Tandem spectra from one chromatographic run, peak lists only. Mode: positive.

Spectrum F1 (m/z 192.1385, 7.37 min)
         m/z     Height %
-------------------------
     91.0542            2
    100.0758           13
    119.0493           68
    192.1384          100

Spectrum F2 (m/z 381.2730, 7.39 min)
         m/z     Height %
-------------------------
    107.0854           11
    109.0649            9
    121.0399           10
    121.1013            9
    123.0806           10
    133.1014           12
    157.1020           12
    159.1174           10
    161.0968            9
    171.1168           11
    173.0966           12
    187.1124           10
    203.1069           10
    211.1126           10
    215.1081           13
    217.1227           12
    229.1233           11
    243.1019           12
    243.1385           13
    257.1180           11
    257.1530           12
    271.1334           16
    285.1490           17
    289.1084           11
    289.1449           12
    303.1233           13
    303.1595           17
    317.1751            9
    321.1707            9
    331.1540           15
    346.1729           10
    349.1271           13
    349.1667           11
    363.1882           19
    364.1837            9
    381.2734          100

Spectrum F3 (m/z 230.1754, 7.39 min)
         m/z     Height %
-------------------------
     79.0543            3
     81.0700            5
     83.0856            2
     93.0698            7
     95.0855            5
     97.0647            7
    107.0854            8
    109.1011            3
    111.0804            3
    111.1167            3
    121.1011            4
    135.1167           38
    145.1011            4
    152.1433           20
    153.1273           24
    163.1116            8
    170.1539            7
    180.1381           11
    181.1222            3
    198.1487          100

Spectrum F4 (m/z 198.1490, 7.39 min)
         m/z     Height %
-------------------------
     79.0545           13
     81.0701           16
     82.0653            2
     83.0493            4
     83.0857            9
     84.0809            2
     85.0649            3
     86.0602            6
     91.0543            2
     93.0700           25
     95.0856           14
     96.0808            4
     97.0649           22
    100.0757           12
    107.0856           31
    109.1013            9
    110.0965            2
    111.0805           10
    111.1169           13
    114.0914           10
    119.0856            2
    121.1013            8
    128.1071            2
    128.1435            4
    135.1169           86
    145.1013            8
    152.1436           77
    153.1275           37
    163.1119           10
    170.1541           18
    180.1384           13
    181.1224            4
    198.1490          100

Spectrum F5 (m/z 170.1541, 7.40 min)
         m/z     Height %
-------------------------
     79.0545            4
     81.0702           21
     83.0492            5
     83.0858           16
     86.0602           14
     92.0496            3
     93.0700           17
     95.0856           21
     97.0650           29
    100.0758           27
    107.0856           25
    109.1014           13
    111.0806           14
    111.1170           31
    114.0915           21
    124.1204            3
    125.1327            3
    128.0530            3
    128.0707            4
    128.1071            3
    128.1433            9
    128.9509            3
    135.1170           72
    138.0373           16
    152.1433            3
    153.1277           79
    170.1542          100

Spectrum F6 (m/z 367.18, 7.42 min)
         m/z     Height %
-------------------------
    105.0704           27
    107.0856           38
    109.0650           31
    119.0863           28
    131.0857           31
    133.1018           28
    145.1016           31
    157.1009           32
    159.1169           36
    171.1178           29
    173.0962           44
    183.1170           31
    187.1123           44
    201.0921           28
    201.1267           35
    205.1234           28
    211.1131           32
    215.1069           47
    229.0875           31
    229.1224           71
    233.1184           29
    243.1388           42
    257.1179           55
    257.1548           28
    271.1339           45
    275.1288           44
    289.1442           75
    303.1242           27
    303.1604           35
    307.1549           39
    317.1397           47
    321.1706           43
    331.1550           29
    335.1479           40
    349.1664           40
    367.1750          100

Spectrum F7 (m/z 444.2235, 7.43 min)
         m/z     Height %
-------------------------
     83.0493           35
    109.0650           45
    163.0759           35
    173.0966           36
    201.0916           38
    215.1075           42
    239.1076           35
    243.1016           42
    243.1384           35
    257.1182           50
    261.1125           39
    271.0965           35
    271.1328           45
    275.1284           41
    285.1127           35
    289.1432           51
    299.1277           50
    303.1219           45
    303.1593           38
    307.1530           35
    317.1030           45
    317.1390           83
    331.1541           80
    335.1495           44
    349.1275           51
    349.1649           91
    359.1494           44
    363.1444           43
    367.1758           43
    377.1217           38
    377.1631          100
    381.1924           39
    391.1757           35
    395.1331           61
    395.1783           91
    409.1871           58

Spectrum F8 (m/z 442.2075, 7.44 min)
         m/z     Height %
-------------------------
    199.1118           32
    203.1074           34
    227.1075           36
    241.1229           36
    245.1177           39
    255.1018           39
    259.1337           36
    273.1125           43
    287.1281           35
    297.1118           35
    301.1080           35
    301.1438           52
    305.1384           39
    315.1232           58
    315.1597           47
    319.1549           43
    329.1384           37
    329.1754           46
    333.1332           51
    333.1703           39
    347.1497           69
    347.1866           36
    357.1325           32
    357.1712           30
    361.1274           30
    361.1656           44
    365.1601           45
    375.1427           76
    375.1831           51
    379.1749           45
    389.2000           40
    393.1522          100
    393.1931           33
    407.1676           83
    407.2107           34
    425.1803           46

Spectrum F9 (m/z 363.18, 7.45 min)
         m/z     Height %
-------------------------
     99.0442           20
    107.0855           21
    119.0859           22
    121.1012           21
    145.1013           20
    157.1019           24
    159.0811           20
    171.1173           22
    173.0963           22
    187.1121           25
    197.0965           22
    197.1333           23
    199.1127           19
    211.1120           21
    211.1490           21
    215.1069           23
    225.1276           28
    229.1230           21
    239.1443           26
    243.1023           19
    243.1380           31
    257.1176           22
    257.1533           26
    267.1388           30
    271.1334           22
    285.1490           44
    289.1423           21
    299.1644           29
    303.1595           38
    313.1436           38
    317.1752           34
    331.1189           20
    331.1548           28
    345.1324           20
    345.1707           49
    363.1803          100

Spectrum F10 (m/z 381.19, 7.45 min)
         m/z     Height %
-------------------------
    105.0704           42
    107.0855           46
    119.0861           42
    121.1020           42
    123.0805           48
    133.1014           53
    145.1011           67
    147.0806           41
    157.1010           49
    159.0814           44
    159.1173           50
    171.1172           54
    173.0961           45
    197.0959           47
    197.1330           48
    199.1127           42
    201.1286           51
    215.1072           56
    225.1280           45
    229.1226           65
    243.1382           48
    257.1173           50
    257.1536           57
    261.1122           47
    271.1341           63
    275.1301           48
    285.1501           69
    289.1451           52
    303.1234           49
    303.1604           67
    317.1761           42
    331.1559           62
    345.1708           44
    349.1288           61
    349.1682           45
    381.1935          100

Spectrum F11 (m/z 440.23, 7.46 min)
         m/z     Height %
-------------------------
    109.0651           28
    157.1017           29
    173.0964           28
    199.1126           29
    243.1389           29
    267.1395           27
    271.1333           33
    285.1127           28
    285.1490           34
    295.1337           34
    299.1274           37
    299.1640           45
    303.1235           29
    313.1435           42
    317.1404           29
    327.1597           64
    331.1177           31
    331.1547           41
    345.1329           57
    345.1707           82
    355.1548           34
    359.1493           30
    359.1871           54
    363.1442           38
    363.1827           29
    373.1276           29
    373.1662           66
    377.1599           36
    377.1974           33
    387.1787           60
    391.1322           64
    391.1818           75
    405.1512           35
    405.1950          100
    423.1620           44
    423.2029           58

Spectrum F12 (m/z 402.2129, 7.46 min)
         m/z     Height %
-------------------------
     95.0858           33
    159.0812           33
    163.0762           33
    173.0966           42
    187.1119           40
    191.1068           32
    205.0867           33
    215.1076           43
    219.1016           33
    229.1225           38
    233.0809           36
    233.1180           33
    247.0961           42
    247.1319           52
    257.1171           51
    261.1121           38
    265.1082           32
    275.1281           73
    289.1437           50
    293.1020           53
    293.1382           43
    303.1219           41
    307.1173           33
    307.1544           74
    317.1383           47
    321.0966           35
    321.1334           60
    321.1703           50
    325.1324           44
    325.1613           43
    335.1493          100
    349.1642           42
    353.1228           50
    353.1604           87
    367.1384           31
    367.1789           59

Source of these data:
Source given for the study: environmental samples
Instrument: Q Exactive
Extract: solid-phase extraction (PPL)
Setting: coral reef, Moorea
Material: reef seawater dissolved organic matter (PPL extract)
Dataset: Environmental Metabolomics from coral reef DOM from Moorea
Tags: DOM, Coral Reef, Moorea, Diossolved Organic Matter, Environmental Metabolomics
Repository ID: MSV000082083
